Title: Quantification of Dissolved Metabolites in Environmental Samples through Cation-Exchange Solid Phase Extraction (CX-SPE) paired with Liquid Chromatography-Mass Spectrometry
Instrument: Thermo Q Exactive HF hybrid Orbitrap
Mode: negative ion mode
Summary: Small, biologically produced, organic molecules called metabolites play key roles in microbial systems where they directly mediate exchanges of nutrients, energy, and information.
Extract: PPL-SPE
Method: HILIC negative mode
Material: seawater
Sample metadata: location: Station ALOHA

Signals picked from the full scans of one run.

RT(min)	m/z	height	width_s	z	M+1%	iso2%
18.75	114.935	8.0e4	13	-	-	-
18.75	180.041	6.1e4	35	-	-	-
18.75	194.057	4.3e4	35	-	-	-
18.75	164.057	4.0e4	15	-	-	-
18.76	231.089	4.2e4	28	-	-	-
18.79	149.071	4.7e4	65	-	-	-
18.79	252.101	3.8e4	87	-	-	-
18.81	178.934	4.2e4	27	-	-	-
18.84	114.935	1.0e5	6	-	-	-
18.86	61.004	4.4e4	10	-	-	-
18.91	180.926	4.0e4	51	-	-	-
18.91	117.928	3.9e4	37	-	-	-
18.93	114.935	8.0e4	15	-	-	-
18.96	99.008	4.3e4	140	-	-	-
18.98	94.040	6.8e4	25	-	-	-
18.98	61.027	6.1e4	18	-	-	-
18.98	152.082	4.6e4	21	-	-	-
18.99	96.987	4.2e4	151	-	-	-
18.99	118.004	4.1e4	12	-	-	-
19.01	188.939	2.5e5	374	-	-	-
19.01	272.019	4.1e4	129	-	-	-
19.01	211.913	4.0e4	16	-	-	-
19.03	61.017	2.1e5	9	-	-	-
19.03	140.965	9.0e4	208	-	-	-
19.04	192.089	4.7e4	54	-	-	-
19.08	157.086	4.1e4	13	-	-	-
19.11	267.101	4.4e4	105	-	-	-
19.11	187.073	4.3e4	61	-	-	-
19.24	166.957	1.6e5	378	-	-	-
19.24	61.027	6.2e4	14	-	-	-
19.24	119.048	3.9e4	23	-	-	-
19.29	114.935	8.5e4	28	-	-	-
19.29	215.057	4.2e4	31	-	-	-
19.32	212.018	6.0e4	30	-	-	-
19.34	61.998	5.7e4	22	-	-	-
19.36	61.018	7.8e4	14	-	-	-
19.36	168.077	6.9e4	22	-	-	-
19.36	350.871	5.2e4	133	-	-	-
19.36	188.083	4.8e4	67	-	-	-
19.39	61.010	4.9e4	13	-	-	-
